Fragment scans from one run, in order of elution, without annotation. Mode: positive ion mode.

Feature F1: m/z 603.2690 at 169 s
mz|norm. int.
415.1644|999
416.1667|208
263.0799|140
245.0687|108
227.0585|65
433.1792|42
417.1649|37

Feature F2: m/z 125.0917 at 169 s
mz|norm. int.
125.0926|999
84.9528|146
120.9763|68
107.0750|62
97.0945|59

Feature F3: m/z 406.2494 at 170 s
mz|norm. int.
133.0843|999
177.1115|632
89.0541|460
155.0969|280
221.1369|223
124.0785|152
102.0618|139
111.0689|129
80.0467|116
217.0769|116
391.2081|105
311.1956|99
199.1208|97
107.0643|89
387.1755|82
404.4213|82
142.0890|80
388.2425|80
275.1215|78
387.1402|76
201.1180|70
232.1575|70
195.1174|67
237.0967|67
322.1533|67
86.0910|65
262.0533|65
275.0750|65
311.0844|65
347.1890|65
243.1471|63
330.1477|63
129.0513|61
149.0596|61
167.0676|61
301.1553|61

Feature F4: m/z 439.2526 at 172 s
mz|norm. int.
89.0536|999
437.2502|960
166.0882|771
133.0814|766
144.0739|502
177.1080|380
188.1011|380
232.1313|318
437.1758|213
233.0809|196
428.2556|189
265.1411|174
134.0867|140
87.0388|137
254.1554|137
255.0868|130
283.1694|130
254.1343|122
90.0542|115
210.1136|115
411.1299|113
211.0968|105
243.1502|103
322.1427|100
223.1490|98
371.2288|91
159.1207|88
199.1212|88
420.2311|88
241.1428|86
263.0918|86
284.1696|86
313.1773|86

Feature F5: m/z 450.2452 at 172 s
mz|norm. int.
450.2448|999
133.0825|105
89.0565|68
265.1406|61
447.7404|56
177.1081|46
144.0749|45
448.2366|33
417.2467|29
131.0683|27
201.1411|26
182.0461|25
361.0841|24
249.1225|24
319.1007|24
331.1689|23
80.0501|22
233.0093|22
335.1475|22
102.0622|21
354.1951|21
256.0654|20
279.1239|20
293.1394|20
362.1158|20
439.1739|19
447.2449|19
221.1375|19
396.2216|18

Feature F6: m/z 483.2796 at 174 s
mz|norm. int.
133.0817|999
481.2743|676
166.0875|636
177.1091|554
144.0745|496
89.0522|401
188.1011|330
210.1176|308
481.2067|297
232.1280|275
483.2809|219
254.1440|168
281.1298|151
265.1360|124
175.0863|106
209.0837|104
237.1048|100
243.1113|100
480.2691|100
333.1746|97
283.1777|95
472.7810|93
221.1392|86
393.2109|86
287.1053|84
134.0892|82
200.1264|82
325.1245|82
365.2251|82
271.0114|80
372.1559|80
354.1631|77
225.0972|73

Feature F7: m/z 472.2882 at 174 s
mz|norm. int.
133.0818|999
177.1101|529
89.0536|491
155.0997|249
146.0907|245
124.0775|231
102.0630|209
87.0388|185
469.2808|174
470.2773|170
243.1530|131
80.0478|114
199.1228|114
221.1358|90
164.0990|86
216.1241|81
327.2045|71
189.1223|60
279.1445|60
415.1513|60
324.1520|57
433.2213|57
261.1069|53
267.1180|50
185.0580|48
454.1946|47
311.1380|45
168.0987|44
223.1313|44
267.1507|44
149.0513|42
212.1579|42
219.1469|42
223.0946|42
232.1208|42
355.2445|42

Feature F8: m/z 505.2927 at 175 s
mz|norm. int.
133.0818|999
177.1095|724
89.0519|648
188.0985|511
166.0875|498
210.1144|356
144.0748|338
232.1270|296
155.0965|256
221.1404|193
254.1392|186
199.1250|151
505.2920|136
292.1220|125
178.1107|116
441.2650|116
502.2551|115
233.0749|110
295.1845|105
293.1389|103
349.1782|100
293.1627|99
283.1780|97
502.8134|97
503.2615|93
502.7672|91
299.1492|87
293.0952|78
485.2334|78
295.1474|77
102.0628|75
134.0843|71
219.1100|71
503.2155|71
291.1212|67
447.1977|67

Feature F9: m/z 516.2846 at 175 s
mz|norm. int.
516.2834|999
513.2747|80
133.0815|72
513.7836|57
188.1033|39
209.1537|37
210.1159|35
177.1088|34
233.0779|27
505.2966|25
166.0914|24
307.1152|23
89.0544|22
307.1501|22
505.7877|22
232.1274|21
191.1402|17
514.2750|15
305.1447|15
309.1710|14
144.0717|13
514.3206|13
133.0623|12
240.1156|11
364.2119|11
506.2953|11
514.7759|11
210.1449|11
234.0839|11
303.1194|10
167.0291|10
238.1083|10
285.1406|10
269.0447|9
147.0331|9
215.0734|9

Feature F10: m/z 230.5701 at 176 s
mz|norm. int.
105.0278|999
215.0211|490
197.0100|435
163.0238|230
149.0556|194
178.9973|179
150.0599|154
225.0632|149
207.0491|143
145.0130|107
160.9881|105
198.0148|103
181.0369|100
216.0214|68
106.0321|65
195.1369|40
165.9926|37
180.9622|27
226.0672|27
209.0463|25
180.0031|24
209.0719|24
155.1001|23
146.0170|22

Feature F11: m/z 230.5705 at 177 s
mz|norm. int.
105.0282|999
215.0209|446
197.0090|394
149.0568|266
178.9995|239
150.0606|205
163.0249|196
181.0357|182
225.0618|157
207.0533|117
106.0316|116
145.0116|109
160.9886|93
202.0144|59
189.1116|51
77.0344|46
180.0023|46
216.0326|42
177.0453|38
226.0708|33
184.0033|31
219.0778|31
205.0823|30
137.0124|26
151.0628|22

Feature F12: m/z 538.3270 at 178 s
mz|norm. int.
133.0826|999
177.1107|919
89.0536|727
221.1372|625
199.1255|272
535.2950|263
536.2869|250
102.0618|233
233.0779|209
243.1518|158
230.0681|149
265.1644|146
536.2403|144
327.1955|132
535.8120|117
183.1384|114
146.0912|107
155.0894|107
124.0767|104
249.1525|102
367.1566|95
111.0695|90
87.0382|85
134.0875|85
475.3059|82
131.0654|80
254.1496|80
331.1476|80
168.1021|78
333.1658|78
325.1633|76
328.1263|76
527.8073|76
349.1459|75
179.1130|73
267.1491|71

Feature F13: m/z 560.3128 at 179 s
mz|norm. int.
560.3094|999
133.0821|553
177.1096|433
89.0541|281
337.1068|148
351.1801|144
155.0965|134
221.1369|118
557.8379|108
557.3039|98
199.1251|92
351.2086|85
233.0768|84
352.1869|81
243.1503|76
144.0722|74
283.1744|72
349.2034|72
166.0896|66
131.0671|64
349.1588|62
558.2372|60
558.3176|60
146.0933|56
395.1623|56
102.0632|55
335.1823|54
309.1862|50
90.0567|49
549.8284|48
251.1595|48
265.1586|48
164.1022|45
244.1515|40
557.8020|36
128.0751|35

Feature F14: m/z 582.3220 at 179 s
mz|norm. int.
582.3219|999
133.0817|140
579.8453|105
579.3173|102
89.0529|78
177.1098|73
580.3463|45
221.1349|45
579.2781|38
337.1101|37
571.3367|37
199.1248|35
251.1598|32
188.0996|31
335.1734|28
353.1894|25
243.1564|24
166.0879|23
351.1810|22
265.1618|21
267.1580|21
80.0478|20
254.1478|20
571.8257|20
549.3245|20
352.1833|18
580.8004|18
146.0889|18
232.1360|18
338.1217|18
341.1905|18
155.0959|17
470.0482|17
124.0720|16
131.0662|16
572.3396|16

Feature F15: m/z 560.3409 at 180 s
mz|norm. int.
89.0544|999
133.0814|978
177.1094|849
351.1798|577
221.1386|376
337.1059|290
351.2084|274
233.0859|268
557.8463|268
146.0918|266
235.0900|228
265.1698|217
190.1208|196
199.1243|185
243.1505|185
335.1855|177
467.3361|169
557.2991|156
349.1972|148
293.1318|137
264.0769|134
523.3678|129
349.1646|126
228.1630|124
279.1575|121
347.1476|118
127.1057|115
311.0875|115
507.3707|115
168.1006|110
489.3535|110
307.1624|107
222.1422|105
355.1983|102
127.0705|99
486.3344|99

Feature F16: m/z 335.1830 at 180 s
mz|norm. int.
335.1824|999
333.1719|40
181.0460|32
167.1049|22
221.0821|19
222.0819|18
317.1718|15
191.1046|14
151.0591|13
237.0841|13
227.0733|12
324.6532|11
123.1130|10
190.7896|10
215.1230|10
230.0749|10
312.1293|10
235.0901|10
261.0896|10
197.1088|10
229.0972|10
126.0939|9
141.0815|9
142.0509|9
249.1137|9
275.0972|9
319.1438|9
176.0656|9
290.1321|9
301.1826|9
312.0797|9
153.0886|9
188.0990|9
201.0438|9
201.0954|9
133.0948|8

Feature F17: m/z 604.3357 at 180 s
mz|norm. int.
604.3358|999
133.0824|149
601.3303|132
177.1081|127
89.0533|113
601.8587|80
335.1822|69
602.3387|65
351.1751|48
593.8422|43
323.1490|42
349.1689|42
221.1353|39
593.3412|38
188.1037|35
87.0362|34
80.0457|32
265.1667|32
393.1814|31
146.0896|29
210.1170|27
365.1360|27
337.1089|26
315.1501|24
199.1249|23
240.1630|23
263.1260|23
166.0883|23
375.1793|22
117.0800|21
155.0965|21
205.0885|21
261.1556|21
445.1994|21
144.0730|21
232.1233|21

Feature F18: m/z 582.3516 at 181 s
mz|norm. int.
133.0812|999
579.3492|955
177.1097|806
89.0531|722
124.0791|618
267.1571|506
337.1045|435
199.1218|417
580.3493|340
221.1379|296
335.1773|287
340.1295|264
580.2623|256
102.0642|242
265.1579|242
281.1275|238
405.6615|215
175.0881|206
184.0735|197
483.1964|197
369.2170|188
454.1664|188
219.1218|184
319.1512|184
353.2139|184
134.0861|179
149.0413|175
155.0979|175
263.1722|175
421.1582|175
415.0982|170
141.0866|166
167.0713|161
178.1180|161
508.2434|161
243.1514|157

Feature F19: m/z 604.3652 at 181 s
mz|norm. int.
133.0821|999
89.0543|821
277.1051|433
199.1202|356
177.1088|335
265.1653|240
102.0639|213
221.1329|201
243.1503|201
365.1411|196
593.8493|187
602.3680|178
601.3195|175
601.8478|175
349.1979|172
321.1707|154
351.1829|148
87.0387|142
232.1250|136
131.0618|127
399.1127|127
265.1039|116
187.0387|110
387.3410|110
485.2975|110
194.1248|104
205.0820|101
393.1911|101
602.2561|101
196.0927|98
298.1641|98
365.1915|98
366.1501|98
165.1276|95
291.1756|95
352.2075|95

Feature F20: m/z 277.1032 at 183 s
mz|norm. int.
277.1027|999
260.1255|25
241.1474|19
199.0611|17
209.0872|17
151.0713|16
93.0692|16
258.1058|16
190.1369|15
201.0870|14
79.0460|14
185.0785|14
190.0728|14
225.1103|14
106.0616|13
171.0450|13
199.1469|13
235.1337|13
275.1263|13
217.0693|13
219.0616|13
105.0286|12
145.0429|12
220.0986|11
155.1049|11
245.0648|10
127.0742|10
194.0827|9
99.0361|9
147.1126|9
217.1470|9
275.0714|9
163.0642|8

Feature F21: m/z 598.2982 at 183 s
mz|norm. int.
184.0702|999
598.3000|996
307.1683|358
595.3487|281
596.3430|207
308.1700|82
349.1796|82
185.0731|78
337.1098|75
184.0968|68
283.1700|67
295.0984|65
361.1793|65
397.1718|57
350.1722|55
596.2660|55
133.0475|49
595.2300|49
299.0947|44
415.1903|44
384.2023|40
163.0570|38
519.2930|38
335.1894|37
520.2988|37
267.1501|36
355.0933|36
181.0091|35
370.2012|35
481.2685|35
177.0869|34
415.2355|34
175.1027|33
281.1337|33
391.1956|33
595.2002|33

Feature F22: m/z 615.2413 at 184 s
mz|norm. int.
615.2384|999
613.3553|133
612.3391|108
613.2266|70
321.1655|57
101.0543|53
460.1626|45
167.0634|44
387.1087|44
232.1259|43
335.1764|39
355.1762|39
498.2887|39
228.0664|39
267.1623|38
325.2030|38
407.1252|37
347.1472|36
558.0176|36
488.1511|35
177.0526|34
337.0930|34
389.2039|34
411.1657|34
285.1159|32
308.0943|32
317.1978|32
470.2492|32
570.3450|32
467.2464|31
555.2849|31
89.0520|30
330.1313|30
385.3837|30
583.2278|30
434.2083|29

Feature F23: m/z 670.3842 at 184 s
mz|norm. int.
133.0800|999
667.8904|692
668.3875|673
351.1828|583
89.0531|474
177.1122|416
199.1280|378
365.1927|378
391.9241|314
429.3833|295
605.6005|269
319.1301|263
285.0869|256
514.2196|256
211.0925|250
521.5627|250
447.1574|243
335.1830|237
667.3873|237
276.1241|230
545.6243|230
90.0564|224
119.0789|224
209.1199|224
331.2122|224
612.0688|224
117.0890|218
223.1359|218
456.1099|218
430.2602|211
506.1423|211
132.0767|205
309.1567|205
449.2143|205
501.1902|205
329.0661|198

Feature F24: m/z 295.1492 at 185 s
mz|norm. int.
295.1516|999
293.1720|111
293.2071|78
211.0941|72
133.0993|65
275.1970|62
277.1281|58
181.0802|57
183.0963|51
144.0993|48
182.1064|46
277.1774|46
195.1030|44
120.0948|42
121.1013|42
137.0905|42
197.0872|42
173.1469|40
207.0505|39
275.1353|39
109.0979|38
138.0959|38
163.1179|38
153.1237|37
85.0597|35
148.0667|35
212.1141|35
237.1351|35
261.1176|35
111.0754|34
137.0550|34
177.1222|34
192.1099|34
249.0977|34
259.1519|34
270.1676|34

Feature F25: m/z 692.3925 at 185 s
mz|norm. int.
692.3862|999
89.0557|244
177.1102|205
133.0842|173
689.9048|143
375.1721|125
634.3305|121
155.0991|118
195.1051|116
243.1508|116
332.0990|114
105.0360|109
464.7093|109
515.7418|109
267.1541|107
335.1930|100
365.2189|98
381.2056|98
409.2350|98
690.4091|98
290.1692|89
367.1960|89
425.0233|89
433.2193|89
379.1743|86
83.0424|82
689.3965|82
296.1753|77
391.1273|77
180.1056|75
210.1163|75
303.0984|75
391.1996|75
400.0431|75
507.6864|75
663.4098|75

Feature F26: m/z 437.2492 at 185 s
mz|norm. int.
437.2493|999
435.2344|863
435.1852|129
249.1494|91
417.2360|86
421.2198|52
211.1009|40
250.1695|33
307.1666|32
425.7394|32
399.2195|31
303.1313|29
419.2362|29
326.1561|29
373.1526|29
181.0392|27
418.1938|27
209.1545|26
251.1152|26
293.1721|26
380.0849|26
401.2184|26
421.3013|26
245.1523|25
167.0657|24
171.0310|24
221.1395|24
180.0333|23
249.1185|22
286.0796|22
293.1405|22
327.1285|22
211.1599|22
213.1024|22
215.0941|22
222.0834|22

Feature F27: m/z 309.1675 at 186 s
mz|norm. int.
309.1667|999
307.1539|122
307.2403|57
245.0467|52
273.1841|46
307.1891|39
123.0798|35
275.1694|35
249.1480|32
257.1559|25
245.0847|23
125.1009|23
95.0418|22
185.0773|22
167.0677|21
227.1135|21
211.1335|21
131.0831|20
189.2206|20
221.0880|20
265.1800|20
233.1508|19
240.1569|19
124.0773|18
243.1250|18
265.1168|18
293.2094|18
224.0897|18
292.1945|18
111.0500|17
115.0329|17
136.0878|17
149.0892|17
191.1463|17
215.0231|17
85.0219|17

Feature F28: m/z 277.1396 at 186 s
mz|norm. int.
277.1371|999
202.1026|149
241.1375|140
259.0771|123
215.0980|108
125.0929|102
188.0741|99
233.1374|99
99.0784|96
187.1182|96
217.0928|93
147.0820|91
187.1515|91
208.1207|91
99.0353|85
165.0839|79
176.0721|79
173.0573|76
137.0885|70
199.0578|70
237.1076|70
275.1141|70
123.0400|67
145.0992|67
199.0988|67
183.1136|64
197.1060|64
224.0799|64
191.0958|61
235.0419|61
269.7803|61
143.1059|58
188.1579|58
188.8421|58
245.1019|58
275.1708|58

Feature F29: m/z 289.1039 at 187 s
mz|norm. int.
289.1031|999
231.0637|101
108.0411|80
232.0602|73
226.7979|70
147.1121|68
183.0755|66
186.0911|64
125.0898|61
121.0959|59
265.0786|59
199.0512|57
257.1253|54
147.0757|52
100.0416|50
189.0734|50
192.0857|47
200.0422|47
240.1299|47
277.1174|47
99.0373|45
219.0739|45
263.0881|45
132.0803|43
143.0738|43
173.0865|43
272.1252|43
184.9800|42
204.0903|42
217.1533|42
245.0709|42
255.1757|42
129.0510|40
176.0706|40
253.2056|40
270.1152|40

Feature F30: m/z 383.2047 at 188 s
mz|norm. int.
383.2042|999
123.0360|941
381.2227|770
381.1906|510
297.1433|165
229.1704|162
305.1357|145
341.0932|142
366.2003|128
287.1402|125
161.0991|122
306.1544|122
211.0886|118
125.0979|115
141.0902|115
343.6912|115
366.2356|115
147.1047|111
229.1209|111
242.0776|111
381.0833|111
101.0556|108
200.0569|108
222.0509|108
299.0663|108
317.1172|108
183.1396|101
202.1817|101
241.1967|101
347.2112|101
352.1154|101
161.0690|98
181.1106|98
226.1166|98
114.0971|95
139.0319|95

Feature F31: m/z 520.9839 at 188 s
mz|norm. int.
519.2929|999
133.0828|340
155.0980|323
177.1091|281
518.2798|264
166.0886|226
145.0944|201
279.1616|201
297.1382|173
89.0566|170
265.0717|170
186.0889|163
211.1377|156
295.1505|156
505.2413|156
127.1071|149
377.1966|149
297.2104|142
344.1732|139
501.2878|139
196.0837|135
288.1884|135
241.1325|128
311.1489|128
410.1506|128
146.0924|125
236.1133|125
307.1870|125
342.6973|125
250.1124|121
149.0993|118
295.1153|114
80.0463|111
221.0749|111
261.0317|111
264.1328|111

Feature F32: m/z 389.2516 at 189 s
mz|norm. int.
389.2502|999
337.1107|62
387.2687|46
339.0948|37
319.0916|33
351.1230|30
203.0760|28
265.0782|25
387.1427|25
227.1256|23
354.2683|23
338.1093|22
371.1328|22
387.2303|22
308.0885|21
357.1305|21
309.1135|20
369.1425|19
223.1455|18
266.0658|18
373.2040|18
185.1437|17
306.0724|16
306.1515|16
305.1006|16
151.1061|15
167.0722|15
219.0884|15
370.1348|15
276.1227|15
233.0722|14
159.1123|14
216.1039|13
245.1484|13
307.0848|13
341.1895|13

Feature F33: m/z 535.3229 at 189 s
mz|norm. int.
533.3098|999
133.0856|839
307.1524|723
533.2667|689
309.1646|471
177.1068|419
249.1096|379
419.2129|327
532.6373|299
293.1371|293
310.1745|293
237.1115|281
305.1725|270
356.1775|264
283.0771|258
337.2085|258
275.2008|253
217.1124|241
307.1922|241
205.0885|235
123.0480|230
157.0567|224
301.0998|218
181.0513|213
283.1735|213
443.1018|207
503.3329|207
528.2165|207
268.1266|195
366.1258|195
463.2686|195
151.9781|189
124.0979|178
199.1632|178
209.1176|178
227.1094|178

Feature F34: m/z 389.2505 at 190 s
mz|norm. int.
389.2510|999
387.1541|30
387.2317|24
301.0935|20
305.0810|17
222.1510|17
271.0157|17
370.1653|17
179.0747|15
387.2700|15
119.0815|14
181.1241|14
313.1246|14
267.0917|14
346.2432|14
165.0846|13
233.0940|13
301.1177|13
343.1880|13
369.1347|13
86.0347|13
189.1666|13
210.1149|13
235.0590|13
275.1286|13
277.0885|13
301.0682|13
325.2195|13
299.1549|12
353.2067|12
294.0822|12
87.0418|12
215.0708|12
224.0793|12
259.1856|12
276.1400|12

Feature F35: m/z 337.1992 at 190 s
mz|norm. int.
337.1992|999
335.1840|274
317.1752|28
194.1318|21
149.0566|20
291.0832|20
309.1599|20
137.0549|19
174.1178|19
239.1054|19
277.1661|18
282.2112|18
291.3533|18
322.2047|18
250.1346|17
323.1374|16
208.0559|15
243.1414|15
125.0549|15
129.0531|15
265.1385|15
94.0702|14
139.0376|13
215.0398|13
235.0925|13
299.2076|13
320.2394|13
145.0696|13
260.1719|13
296.1192|13
137.0176|12
275.0938|12
277.1339|12
320.1363|12
127.0666|11
189.1213|11

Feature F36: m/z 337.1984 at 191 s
mz|norm. int.
337.1984|999
335.1836|155
279.1541|22
271.1713|15
125.0555|13
196.0395|13
301.1793|13
321.1686|13
183.1389|12
239.0906|12
291.0779|12
320.1840|12
87.0457|12
158.0784|12
243.1071|12
120.0784|11
137.0555|11
319.2126|11
153.0410|11
268.0691|11
284.1748|11
205.1743|10
260.1432|10
292.1562|10
182.1449|10
227.1090|10
239.1206|10
243.0843|10
319.1185|10
110.0942|10
127.1076|10
281.1700|10
101.0569|9
251.0665|9
319.1603|9
149.0529|9

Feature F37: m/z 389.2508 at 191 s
mz|norm. int.
389.2505|999
387.2092|46
387.2352|46
337.1084|45
255.1010|42
326.1317|39
285.1805|38
287.0415|37
369.2594|36
143.0695|35
214.0767|35
305.1375|35
369.2170|35
371.2031|35
373.2103|34
163.0928|33
184.9871|33
310.2049|33
170.0419|31
233.0916|30
371.2591|30
188.0355|29
298.1659|29
209.1111|28
252.1430|28
350.1769|28
387.1828|28
198.1076|27
221.1287|27
231.0746|27
282.0850|27
304.0394|27
336.1036|27
105.0644|25
125.0979|25
137.0586|25

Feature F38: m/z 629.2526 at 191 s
mz|norm. int.
629.2543|999
209.0770|360
627.3334|355
626.3425|253
569.2241|172
89.0529|146
81.0238|138
166.0917|133
365.1831|128
181.0509|125
338.1057|112
149.0640|110
508.2614|110
177.0556|107
612.2635|104
262.1142|99
375.1815|99
229.0397|97
307.1907|94
317.8557|91
408.1566|91
181.1164|89
207.1416|83
244.1404|83
335.2310|83
449.1202|83
277.1750|81
323.2310|81
425.1801|81
319.1446|78
350.2320|78
365.1208|78
514.2224|78
135.0379|76
141.1016|76
581.3507|76

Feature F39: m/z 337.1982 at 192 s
mz|norm. int.
337.1991|999
335.1830|468
143.1029|45
271.0613|29
80.0185|27
231.0674|25
317.2250|24
173.1357|21
307.1712|21
83.0501|20
201.1219|20
265.1391|20
269.1340|19
167.0910|18
203.1059|18
302.1729|18
318.1738|18
178.1221|18
263.1739|16
279.1792|16
333.1526|16
119.0743|16
149.0910|16
209.1309|16
301.1450|16
315.1105|16
193.1250|15
198.1223|15
213.0327|15
237.1056|15
165.0781|14
194.0855|14
277.0870|14
292.0425|14
295.0559|14
137.0039|13

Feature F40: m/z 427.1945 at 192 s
mz|norm. int.
427.1913|999
425.2553|242
425.2171|161
177.0511|75
407.2056|70
365.2054|68
409.2019|68
271.0896|65
195.0942|63
227.0591|63
379.2962|62
205.1321|60
165.0886|58
296.1536|58
218.1003|55
351.2170|55
109.0688|54
204.0296|54
292.1913|54
313.1935|54
137.0594|52
172.1316|52
418.2066|52
141.0937|50
293.0933|50
283.1577|49
217.0787|47
367.1283|47
113.1016|45
249.0669|45
295.1460|45
171.1257|44
180.1538|44
253.0882|44
270.1724|44
320.1217|44

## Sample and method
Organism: Homo sapiens
Mass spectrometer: maXis
Study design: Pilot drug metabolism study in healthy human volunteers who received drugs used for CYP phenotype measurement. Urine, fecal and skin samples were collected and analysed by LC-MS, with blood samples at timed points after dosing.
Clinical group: healthy
Material: skin
Study: DrugMetabolism
Tags: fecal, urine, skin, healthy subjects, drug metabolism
